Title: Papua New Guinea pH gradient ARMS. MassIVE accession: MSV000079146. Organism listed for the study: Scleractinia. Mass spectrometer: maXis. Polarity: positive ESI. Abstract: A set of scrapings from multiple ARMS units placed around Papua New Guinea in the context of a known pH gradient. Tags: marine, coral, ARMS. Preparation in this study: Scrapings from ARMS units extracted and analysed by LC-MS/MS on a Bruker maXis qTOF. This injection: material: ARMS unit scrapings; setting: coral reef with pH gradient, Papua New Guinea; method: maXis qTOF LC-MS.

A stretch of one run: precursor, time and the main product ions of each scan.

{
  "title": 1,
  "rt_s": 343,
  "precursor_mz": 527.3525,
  "peak_list": [[123.054,538],[130.971,833],[137.060,717],[157.065,640],[163.113,615],[164.073,730],[184.073,807],[193.122,602],[211.107,999],[213.072,551],[214.116,692],[220.944,577],[252.167,640],[269.169,781],[276.189,538],[298.171,564],[324.912,781],[363.095,602],[370.872,717],[413.263,653],[433.176,743],[437.324,653],[468.381,551],[483.350,538],[487.333,679],[509.339,730],[511.304,871],[525.322,589]]
}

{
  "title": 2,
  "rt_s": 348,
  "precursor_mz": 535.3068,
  "peak_list": [[156.039,894],[178.055,841],[179.109,815],[201.127,999],[210.116,578],[223.090,578],[244.922,894],[259.203,578],[264.125,644],[299.130,789],[316.132,670],[324.925,723],[332.136,670],[332.989,763],[335.912,736],[348.908,578],[349.199,658],[369.202,552],[370.212,592],[400.118,894],[413.133,578],[429.130,723],[438.339,552],[467.239,618],[478.147,566],[532.457,658],[533.246,566],[533.343,566]]
}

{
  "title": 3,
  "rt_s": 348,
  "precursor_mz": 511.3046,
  "peak_list": [[107.083,687],[107.968,730],[179.109,612],[203.050,591],[220.937,677],[226.944,580],[231.113,698],[232.094,849],[249.183,677],[255.156,623],[273.210,558],[277.155,558],[277.205,548],[304.906,612],[326.905,591],[332.060,558],[345.230,666],[363.033,634],[368.193,591],[373.234,849],[374.175,580],[374.233,634],[426.249,795],[453.155,569],[467.093,591],[468.315,612],[508.266,999],[509.294,580]]
}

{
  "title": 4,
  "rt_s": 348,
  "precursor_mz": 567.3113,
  "peak_list": [[107.087,198],[129.069,206],[135.121,225],[137.058,276],[149.131,202],[191.028,222],[231.176,210],[289.174,253],[295.164,253],[321.141,198],[328.934,280],[368.889,214],[390.255,194],[412.409,187],[447.249,922],[448.261,299],[449.248,190],[462.955,225],[465.266,377],[507.274,999],[508.268,396],[509.300,241],[531.240,194],[538.189,225],[541.662,187],[542.251,249],[551.237,229],[565.391,187]]
}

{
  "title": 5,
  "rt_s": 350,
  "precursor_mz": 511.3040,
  "peak_list": [[105.072,936],[119.086,671],[137.076,780],[137.092,764],[161.133,905],[164.144,905],[195.065,889],[203.170,624],[227.106,936],[229.090,764],[249.110,859],[259.078,796],[265.115,687],[296.116,999],[297.048,734],[319.182,936],[328.202,936],[337.157,718],[337.186,780],[340.127,734],[346.246,905],[349.146,702],[389.956,905],[390.263,796],[427.239,764],[448.245,702],[465.176,734],[509.277,687]]
}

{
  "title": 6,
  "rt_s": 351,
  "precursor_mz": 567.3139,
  "peak_list": [[98.035,220],[158.965,240],[175.049,196],[206.048,200],[226.958,196],[237.106,188],[263.114,200],[278.907,216],[291.184,208],[298.924,196],[304.913,236],[331.144,352],[332.137,248],[334.910,188],[341.950,204],[343.096,188],[377.315,208],[395.118,196],[407.234,200],[447.256,476],[448.272,216],[449.261,280],[465.252,424],[501.219,236],[507.280,999],[508.276,508],[510.952,192],[521.265,256]]
}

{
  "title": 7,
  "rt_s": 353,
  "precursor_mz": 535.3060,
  "peak_list": [[149.129,775],[216.059,805],[220.943,969],[225.026,775],[233.065,581],[241.041,626],[248.140,924],[249.104,731],[261.183,611],[265.177,999],[267.961,745],[278.222,686],[288.933,820],[336.890,596],[338.221,731],[339.195,880],[348.164,551],[352.328,671],[356.292,850],[372.897,581],[374.860,924],[378.893,686],[388.126,731],[391.242,656],[402.833,611],[421.213,611],[476.320,596],[532.341,537]]
}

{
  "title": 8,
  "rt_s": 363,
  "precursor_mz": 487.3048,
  "peak_list": [[147.119,543],[160.983,691],[189.048,703],[199.105,617],[211.078,728],[214.918,827],[239.096,814],[241.069,568],[250.045,703],[252.088,666],[273.112,555],[282.900,999],[285.887,691],[289.174,518],[317.192,629],[340.135,530],[343.129,641],[345.186,518],[351.023,641],[373.187,617],[376.118,568],[379.189,814],[411.287,543],[413.247,666],[428.282,753],[438.324,678],[445.255,518],[448.107,617]]
}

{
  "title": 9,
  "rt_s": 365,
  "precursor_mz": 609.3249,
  "peak_list": [[151.033,184],[161.053,168],[173.082,136],[175.076,208],[227.139,133],[243.143,146],[256.218,130],[319.154,157],[325.288,165],[330.918,155],[356.190,136],[361.132,170],[376.175,157],[429.249,149],[453.887,181],[461.209,152],[483.256,139],[489.259,314],[492.240,133],[549.281,999],[550.276,437],[551.297,277],[567.224,136],[567.328,181],[589.179,163],[606.293,184],[606.360,144],[607.340,176]]
}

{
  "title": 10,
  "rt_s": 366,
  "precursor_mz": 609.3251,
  "peak_list": [[145.098,95],[151.107,97],[174.011,112],[177.162,136],[186.058,112],[212.982,97],[236.043,101],[267.142,142],[278.130,101],[307.162,106],[323.191,117],[352.362,104],[357.209,97],[362.234,127],[389.238,119],[401.038,114],[423.123,112],[470.903,125],[489.256,263],[493.054,108],[529.274,95],[537.225,121],[549.118,97],[549.283,999],[550.290,460],[552.294,97],[587.143,99],[606.356,93]]
}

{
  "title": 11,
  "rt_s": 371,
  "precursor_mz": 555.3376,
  "peak_list": [[233.089,221],[289.152,999],[290.155,208],[291.156,43],[307.162,164]]
}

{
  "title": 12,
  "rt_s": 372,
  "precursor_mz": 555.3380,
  "peak_list": [[177.031,44],[233.089,224],[251.095,44],[289.151,999],[290.155,155],[291.161,41],[307.165,67]]
}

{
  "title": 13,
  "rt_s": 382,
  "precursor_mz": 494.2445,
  "peak_list": [[133.098,60],[175.112,47],[203.107,55],[217.073,51],[224.944,47],[258.145,69],[276.165,60],[283.958,64],[297.091,51],[327.230,61],[338.207,242],[338.243,49],[341.895,61],[374.181,154],[375.200,90],[376.179,65],[399.244,52],[412.236,51],[413.232,53],[415.080,52],[434.206,999],[434.268,48],[435.212,352],[436.204,394],[436.283,56],[437.205,63],[441.173,61],[492.285,99]]
}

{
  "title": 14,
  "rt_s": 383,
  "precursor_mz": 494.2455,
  "peak_list": [[107.966,156],[163.113,144],[220.935,185],[256.107,151],[258.137,134],[267.065,154],[287.120,144],[288.923,139],[289.915,168],[312.251,132],[328.909,149],[355.200,136],[357.168,146],[357.228,156],[367.914,190],[374.182,344],[375.190,151],[376.202,151],[397.173,134],[409.280,185],[411.273,139],[419.182,141],[434.205,999],[434.257,154],[435.209,400],[436.199,290],[491.265,224],[492.277,263]]
}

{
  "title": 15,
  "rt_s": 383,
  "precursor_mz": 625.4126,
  "peak_list": [[128.958,922],[165.081,876],[197.052,676],[200.949,676],[217.079,615],[228.981,768],[245.146,876],[288.920,937],[304.899,999],[305.208,646],[327.121,692],[357.119,661],[365.243,984],[379.173,615],[413.901,953],[419.235,692],[423.205,768],[434.199,615],[434.232,845],[435.311,615],[445.103,891],[451.292,937],[463.225,784],[555.354,661],[557.361,599],[561.805,599],[589.836,661],[623.321,999]]
}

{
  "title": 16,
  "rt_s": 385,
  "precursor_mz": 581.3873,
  "peak_list": [[158.966,579],[159.081,782],[205.154,955],[226.944,579],[289.021,594],[294.891,681],[295.208,666],[309.195,811],[311.808,579],[342.881,579],[345.914,579],[348.881,637],[375.160,695],[376.214,637],[381.050,999],[391.159,652],[401.022,912],[405.121,623],[409.221,652],[415.190,637],[421.299,681],[443.173,637],[469.487,594],[476.868,623],[497.180,926],[536.376,681],[553.060,637],[554.765,652]]
}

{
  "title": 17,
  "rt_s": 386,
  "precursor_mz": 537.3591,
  "peak_list": [[173.030,492],[173.132,468],[183.118,429],[184.070,414],[227.202,359],[235.135,999],[239.089,367],[244.091,414],[266.108,343],[272.062,437],[278.907,515],[305.100,531],[330.911,343],[335.113,367],[338.122,562],[341.210,398],[343.224,359],[383.155,343],[389.826,452],[408.288,406],[414.881,398],[417.228,351],[432.251,468],[445.179,437],[454.230,476],[478.155,375],[500.260,445],[504.270,359]]
}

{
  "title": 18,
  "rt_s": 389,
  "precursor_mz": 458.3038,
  "peak_list": [[142.061,74],[147.123,52],[185.121,64],[188.064,381],[227.934,67],[230.078,132],[249.996,69],[251.198,65],[256.099,52],[257.101,61],[264.048,59],[271.248,65],[279.182,59],[287.213,68],[293.201,152],[310.231,71],[311.216,999],[312.225,268],[313.222,75],[327.087,60],[352.256,54],[374.851,67],[403.267,55],[412.285,56],[414.325,58],[422.263,55],[440.272,86],[456.300,73]]
}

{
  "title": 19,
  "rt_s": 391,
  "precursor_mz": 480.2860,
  "peak_list": [[101.009,53],[118.013,66],[123.115,48],[166.080,77],[173.066,51],[192.066,58],[210.047,999],[211.050,137],[212.055,47],[234.053,84],[234.089,68],[235.083,51],[252.059,142],[253.060,123],[262.916,46],[266.139,57],[293.047,46],[295.146,49],[297.174,47],[314.149,62],[321.871,46],[326.220,54],[329.991,58],[354.271,52],[376.151,48],[434.264,47],[441.226,46],[462.256,147]]
}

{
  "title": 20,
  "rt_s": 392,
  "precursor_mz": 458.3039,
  "peak_list": [[111.004,41],[120.081,62],[142.064,67],[188.066,451],[189.073,108],[202.047,108],[202.073,43],[218.203,41],[224.054,40],[230.078,158],[237.022,43],[250.201,50],[251.199,60],[256.085,43],[293.207,146],[310.232,61],[311.218,999],[311.275,42],[312.221,310],[328.079,49],[336.014,41],[398.266,193],[412.282,41],[422.275,63],[423.263,57],[440.282,104]]
}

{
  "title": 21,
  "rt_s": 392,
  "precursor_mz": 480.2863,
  "peak_list": [[166.080,125],[168.944,112],[210.048,999],[210.939,161],[211.046,131],[212.799,116],[214.909,114],[215.101,110],[228.067,129],[234.045,237],[240.059,125],[246.073,123],[252.061,239],[271.066,116],[275.157,144],[280.055,108],[331.197,112],[343.224,127],[344.165,110],[347.240,108],[357.138,112],[365.232,131],[367.186,152],[371.864,127],[384.235,119],[444.255,119],[462.251,155],[478.330,112]]
}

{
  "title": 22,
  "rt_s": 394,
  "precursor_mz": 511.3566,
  "peak_list": [[109.102,571],[163.067,489],[192.008,581],[194.937,408],[220.934,510],[222.917,550],[232.030,530],[238.019,724],[239.061,479],[245.108,458],[272.085,703],[288.921,999],[326.009,530],[356.145,438],[375.245,581],[377.157,540],[377.202,469],[381.186,438],[390.195,469],[397.109,458],[400.173,458],[415.173,387],[440.387,438],[441.235,469],[467.384,428],[493.344,622],[508.385,438],[509.333,999]]
}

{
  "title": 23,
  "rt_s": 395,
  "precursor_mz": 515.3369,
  "peak_list": [[158.961,936],[165.091,609],[214.917,780],[215.939,968],[227.169,687],[232.913,656],[237.105,687],[252.138,734],[259.071,624],[271.174,734],[291.157,702],[318.873,734],[319.189,828],[341.148,624],[357.815,984],[364.186,656],[388.130,671],[403.253,828],[429.183,640],[430.284,656],[439.143,624],[447.314,702],[451.143,968],[458.857,999],[459.301,640],[462.809,749],[507.533,640],[513.337,749]]
}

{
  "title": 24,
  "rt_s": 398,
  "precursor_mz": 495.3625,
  "peak_list": [[95.089,166],[123.121,199],[137.128,163],[161.134,199],[205.015,166],[206.957,150],[219.101,235],[239.233,493],[240.245,157],[268.875,193],[288.122,206],[313.274,999],[314.279,163],[315.274,166],[327.223,366],[328.240,398],[342.871,166],[348.254,202],[353.316,153],[354.889,186],[356.221,166],[367.210,215],[377.118,176],[383.261,150],[409.286,170],[412.304,183],[463.260,166],[493.322,202]]
}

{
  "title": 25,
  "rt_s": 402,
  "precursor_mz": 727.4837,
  "peak_list": [[101.047,715],[123.116,783],[132.982,648],[158.963,554],[166.136,621],[195.118,770],[226.945,675],[227.967,770],[259.099,607],[288.913,567],[319.996,675],[351.201,594],[362.934,783],[364.190,770],[376.186,675],[393.216,796],[395.271,567],[409.926,662],[436.141,756],[460.175,594],[475.161,554],[488.207,770],[529.067,634],[542.351,634],[579.225,621],[597.180,567],[650.739,581],[703.374,999]]
}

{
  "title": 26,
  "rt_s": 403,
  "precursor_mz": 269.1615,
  "peak_list": [[105.070,127],[115.053,209],[116.060,129],[128.060,470],[129.068,999],[130.071,163],[141.068,318],[142.078,211],[143.084,156],[152.060,569],[153.070,358],[157.063,195],[157.100,198],[161.096,138],[165.068,360],[166.075,178],[167.083,496],[168.096,127],[169.100,309],[171.074,167],[171.109,196],[179.082,320],[180.086,189],[181.099,235],[182.070,147],[183.079,154],[191.082,189],[198.103,204]]
}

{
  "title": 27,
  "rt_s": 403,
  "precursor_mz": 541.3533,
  "peak_list": [[100.036,643],[119.075,807],[125.045,766],[125.091,739],[135.003,656],[144.933,711],[179.096,821],[197.075,616],[215.101,793],[224.117,711],[227.037,629],[232.923,684],[236.153,616],[240.020,616],[247.054,616],[261.103,684],[277.099,766],[278.165,985],[279.157,684],[286.180,834],[315.018,793],[340.873,629],[375.659,999],[411.880,629],[451.847,684],[483.323,807],[500.261,629],[524.414,793]]
}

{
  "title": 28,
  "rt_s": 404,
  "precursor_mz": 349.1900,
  "peak_list": [[97.104,337],[97.970,420],[98.974,369],[105.076,350],[123.006,350],[129.064,376],[131.082,407],[135.017,376],[169.099,605],[180.149,331],[181.023,331],[181.099,999],[184.014,325],[193.100,407],[196.079,356],[210.015,369],[215.014,414],[220.119,382],[234.051,395],[245.087,369],[245.128,395],[249.045,337],[259.066,356],[263.065,401],[271.106,344],[289.069,426],[302.219,344],[310.121,363]]
}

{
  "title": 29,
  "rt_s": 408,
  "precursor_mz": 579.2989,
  "peak_list": [[270.313,43],[293.134,54],[301.137,50],[309.115,999],[310.117,246],[311.132,55],[313.112,75],[315.132,87],[327.128,301],[328.127,100]]
}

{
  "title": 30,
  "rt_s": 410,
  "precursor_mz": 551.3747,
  "peak_list": [[142.939,687],[179.090,549],[179.144,512],[184.073,674],[188.066,637],[189.091,599],[195.029,712],[207.121,762],[222.042,587],[244.138,587],[250.139,662],[252.764,624],[256.091,674],[270.306,662],[315.110,599],[315.137,562],[349.261,562],[361.242,724],[377.091,512],[387.007,999],[399.112,774],[465.211,774],[491.314,712],[516.794,524],[518.316,549],[548.274,749],[548.339,549],[549.267,612]]
}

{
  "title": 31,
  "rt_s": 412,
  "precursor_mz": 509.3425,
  "peak_list": [[147.114,126],[148.993,108],[156.074,123],[171.062,110],[172.120,117],[173.056,128],[206.119,150],[207.112,152],[234.075,119],[256.932,126],[294.020,135],[309.105,112],[321.059,104],[328.166,117],[333.810,132],[342.311,101],[363.101,130],[367.101,132],[367.327,236],[371.159,386],[378.150,106],[383.152,101],[439.202,115],[465.361,150],[468.121,106],[489.410,104],[507.256,101],[507.330,999]]
}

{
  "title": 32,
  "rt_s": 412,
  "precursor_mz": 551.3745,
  "peak_list": [[123.076,746],[158.961,928],[181.115,774],[184.076,928],[184.895,760],[195.099,647],[209.076,703],[223.135,858],[226.946,816],[270.316,774],[271.207,717],[286.132,844],[288.927,999],[289.147,844],[304.878,689],[320.189,703],[331.110,647],[385.266,774],[390.282,689],[418.204,788],[419.027,661],[436.021,675],[448.266,816],[489.301,647],[491.327,689],[510.286,746],[537.377,760],[548.399,872]]
}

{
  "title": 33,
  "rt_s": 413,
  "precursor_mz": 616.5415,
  "peak_list": [[127.107,535],[134.102,606],[158.959,999],[167.107,595],[173.095,514],[173.132,646],[183.059,615],[191.116,514],[193.083,595],[207.978,514],[208.121,656],[233.153,686],[246.938,646],[261.164,686],[269.155,494],[282.896,656],[286.186,525],[300.922,525],[327.185,585],[374.136,505],[392.877,525],[399.357,727],[404.833,545],[411.245,565],[415.023,505],[421.254,555],[439.410,585],[481.359,585]]
}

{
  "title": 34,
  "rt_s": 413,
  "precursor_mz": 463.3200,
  "peak_list": [[129.988,892],[130.986,784],[170.092,830],[173.129,615],[175.903,723],[181.093,968],[186.133,830],[191.077,630],[191.193,753],[194.937,707],[195.110,768],[219.174,999],[226.051,799],[226.081,953],[226.183,707],[249.176,999],[275.213,753],[284.945,615],[325.226,630],[327.135,584],[357.156,738],[360.209,768],[376.252,753],[379.157,615],[392.223,907],[393.240,845],[405.229,937],[405.285,707]]
}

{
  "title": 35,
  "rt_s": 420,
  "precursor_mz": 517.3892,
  "peak_list": [[113.021,570],[133.104,660],[135.114,999],[140.079,470],[160.995,470],[188.151,570],[198.129,549],[220.139,589],[225.025,660],[226.953,390],[245.109,450],[248.903,340],[260.148,510],[278.163,370],[302.177,580],[312.040,520],[315.124,430],[317.180,370],[335.186,460],[349.194,440],[363.128,390],[365.205,530],[371.204,360],[377.203,400],[385.238,510],[407.299,390],[515.333,340],[515.412,500]]
}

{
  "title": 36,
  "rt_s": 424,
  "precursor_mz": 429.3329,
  "peak_list": [[90.979,555],[111.043,500],[119.082,472],[124.085,435],[124.909,333],[145.079,361],[162.047,453],[169.097,509],[210.913,370],[224.200,555],[225.113,416],[227.103,426],[228.019,315],[228.915,379],[249.182,324],[272.062,388],[283.207,379],[294.067,453],[295.202,351],[303.150,500],[311.292,379],[329.017,620],[342.174,426],[359.213,407],[361.184,361],[367.170,398],[369.240,999],[386.243,388]]
}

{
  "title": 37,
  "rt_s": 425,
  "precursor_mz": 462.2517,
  "peak_list": [[147.075,682],[157.105,793],[158.960,999],[174.144,746],[189.036,539],[209.096,666],[239.104,618],[240.923,635],[263.165,872],[275.193,523],[288.237,920],[308.856,809],[309.108,476],[310.842,698],[316.227,666],[326.897,746],[336.214,333],[350.210,951],[364.179,809],[368.361,508],[388.350,492],[393.197,571],[397.185,317],[403.245,603],[407.970,635],[422.349,618],[460.246,698]]
}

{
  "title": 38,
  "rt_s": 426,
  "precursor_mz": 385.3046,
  "peak_list": [[100.979,699],[107.966,799],[111.081,749],[129.053,774],[137.057,599],[165.028,525],[169.012,674],[176.149,574],[179.045,599],[186.104,612],[206.082,799],[213.115,674],[255.076,662],[255.121,662],[261.222,662],[273.117,662],[281.045,699],[281.134,774],[286.132,762],[299.096,799],[299.147,962],[300.202,699],[321.148,637],[328.169,599],[331.203,537],[358.399,999],[381.187,612],[383.261,537]]
}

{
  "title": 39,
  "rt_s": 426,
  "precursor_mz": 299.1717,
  "peak_list": [[93.071,142],[98.972,133],[103.050,155],[105.068,231],[107.049,241],[107.084,191],[108.090,155],[115.954,140],[119.082,140],[120.085,169],[129.062,142],[131.082,268],[133.104,172],[135.077,140],[135.115,999],[147.097,135],[157.095,140],[159.117,142],[161.094,194],[163.103,130],[171.119,140],[173.129,182],[185.117,130],[191.155,150],[197.089,169],[214.935,160],[217.161,417],[220.071,128]]
}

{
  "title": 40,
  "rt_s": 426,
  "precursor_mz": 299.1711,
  "peak_list": [[105.068,585],[106.073,192],[107.087,332],[109.064,253],[117.073,204],[121.063,301],[123.115,198],[132.084,204],[135.077,250],[135.115,999],[136.077,180],[136.120,180],[140.911,195],[142.075,235],[143.079,271],[145.101,210],[147.079,311],[156.088,177],[157.099,305],[158.104,210],[159.131,231],[161.092,210],[170.100,186],[170.929,195],[189.159,299],[199.145,314],[200.156,213],[217.153,189]]
}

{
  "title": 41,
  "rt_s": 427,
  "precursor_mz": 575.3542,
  "peak_list": [[105.072,62],[123.080,61],[133.060,96],[135.117,307],[136.119,70],[147.080,64],[159.111,61],[161.075,60],[161.094,102],[161.127,84],[162.100,92],[199.147,67],[200.948,68],[217.155,999],[218.159,309],[240.145,63],[241.158,62],[262.926,62],[297.240,193],[299.159,501],[299.205,70],[300.163,156],[310.993,66],[317.179,99],[323.212,72],[339.194,61],[445.362,68],[573.830,78]]
}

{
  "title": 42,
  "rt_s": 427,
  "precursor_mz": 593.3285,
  "peak_list": [[138.058,245],[142.943,191],[213.129,224],[227.171,198],[236.128,159],[241.050,202],[259.160,231],[261.099,227],[289.173,195],[304.905,162],[307.116,170],[315.131,750],[316.145,159],[317.149,999],[318.151,368],[319.160,372],[320.281,155],[324.896,173],[325.190,162],[325.887,180],[335.266,202],[392.254,159],[444.149,166],[509.320,216],[531.413,191],[535.338,177],[547.289,177],[560.295,213]]
}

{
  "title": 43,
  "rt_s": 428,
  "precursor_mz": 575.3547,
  "peak_list": [[133.062,87],[135.116,249],[136.119,90],[168.073,84],[197.052,97],[199.147,90],[217.156,999],[218.155,90],[219.156,103],[239.148,107],[252.160,85],[293.706,92],[295.158,164],[297.234,156],[299.162,399],[300.166,97],[301.143,107],[301.211,90],[311.249,89],[317.138,93],[356.209,79],[357.209,90],[435.335,85],[451.190,112],[455.393,85],[459.098,80],[463.211,100],[511.252,93]]
}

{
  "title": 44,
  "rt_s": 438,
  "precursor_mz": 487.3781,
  "peak_list": [[173.124,538],[180.054,730],[181.061,538],[187.035,653],[195.017,653],[199.130,756],[200.943,781],[204.089,628],[209.075,999],[220.931,525],[220.969,564],[226.168,756],[273.123,628],[292.053,538],[324.171,525],[334.188,679],[337.145,589],[382.049,538],[398.307,538],[401.256,525],[421.231,704],[439.143,820],[443.227,781],[461.234,576],[469.167,730],[469.296,602],[472.064,640],[485.336,653]]
}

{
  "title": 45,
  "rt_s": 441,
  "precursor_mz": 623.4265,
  "peak_list": [[123.083,342],[149.097,302],[184.067,349],[200.957,381],[216.929,421],[226.948,381],[236.125,302],[255.232,315],[280.901,355],[287.170,289],[288.920,342],[295.169,349],[310.176,296],[323.198,361],[350.895,342],[368.900,309],[475.877,349],[531.340,302],[543.154,434],[545.217,519],[573.215,710],[577.168,309],[577.202,401],[590.851,309],[598.368,427],[605.383,999],[606.400,289],[607.261,289]]
}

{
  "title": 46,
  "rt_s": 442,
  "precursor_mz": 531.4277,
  "peak_list": [[107.965,749],[120.987,762],[129.055,618],[139.075,631],[157.104,736],[165.052,736],[165.124,592],[173.080,618],[194.930,789],[200.943,868],[236.104,592],[258.904,605],[260.084,644],[267.180,592],[268.933,710],[296.218,762],[305.173,736],[363.195,605],[381.170,631],[408.187,631],[411.188,789],[414.451,565],[418.859,697],[419.158,934],[421.172,605],[422.234,999],[473.397,565],[511.423,605]]
}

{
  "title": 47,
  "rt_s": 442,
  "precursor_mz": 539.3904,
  "peak_list": [[127.042,168],[129.981,147],[145.102,220],[191.182,171],[196.943,162],[200.948,269],[207.111,174],[226.947,189],[235.120,211],[249.081,171],[257.174,156],[259.168,999],[287.166,150],[289.163,140],[302.921,177],[366.289,150],[384.863,183],[401.265,199],[429.722,235],[461.339,140],[467.840,162],[479.341,461],[481.306,159],[481.392,217],[482.206,159],[536.357,140],[536.444,165],[537.355,144]]
}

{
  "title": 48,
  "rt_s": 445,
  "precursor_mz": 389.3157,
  "peak_list": [[107.080,226],[115.049,188],[118.906,184],[133.026,221],[144.057,163],[145.098,280],[147.080,276],[153.050,171],[160.927,209],[161.134,163],[169.091,242],[172.112,167],[185.127,167],[201.033,192],[201.169,288],[212.137,230],[213.987,209],[226.944,226],[245.115,238],[271.101,205],[307.179,201],[333.272,176],[349.182,184],[363.290,213],[371.291,999],[372.289,188],[373.298,284],[376.746,171]]
}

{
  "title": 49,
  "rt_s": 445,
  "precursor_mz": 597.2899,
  "peak_list": [[158.956,123],[209.110,136],[212.171,115],[226.952,207],[233.144,180],[262.119,112],[273.110,141],[281.128,123],[287.129,118],[315.183,115],[324.899,152],[324.935,167],[325.140,149],[326.145,115],[351.070,183],[375.148,146],[391.226,123],[397.236,175],[457.230,165],[505.222,141],[531.317,118],[537.219,115],[552.259,112],[553.277,999],[554.287,178],[555.300,149],[565.248,188],[595.237,220]]
}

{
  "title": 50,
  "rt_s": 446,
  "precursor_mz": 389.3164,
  "peak_list": [[119.083,103],[120.921,70],[121.096,131],[131.083,131],[136.923,94],[140.951,155],[157.099,115],[173.128,143],[197.124,75],[200.770,138],[202.995,122],[215.938,99],[227.080,70],[252.174,99],[279.148,99],[313.220,101],[321.171,108],[333.266,122],[334.266,157],[335.752,89],[345.671,129],[347.238,96],[353.279,96],[356.150,120],[364.317,108],[371.288,999],[372.291,530],[387.372,117]]
}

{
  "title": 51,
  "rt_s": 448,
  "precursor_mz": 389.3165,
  "peak_list": [[109.099,70],[120.082,85],[129.057,110],[130.056,82],[149.021,76],[158.960,82],[159.078,59],[161.105,69],[162.955,67],[172.102,101],[173.095,70],[212.122,102],[228.021,69],[265.069,76],[272.134,110],[285.162,76],[304.116,61],[315.098,78],[328.842,63],[331.123,70],[337.214,64],[371.289,999],[371.335,87],[372.293,297],[373.292,105],[374.308,75],[386.351,61],[387.224,63]]
}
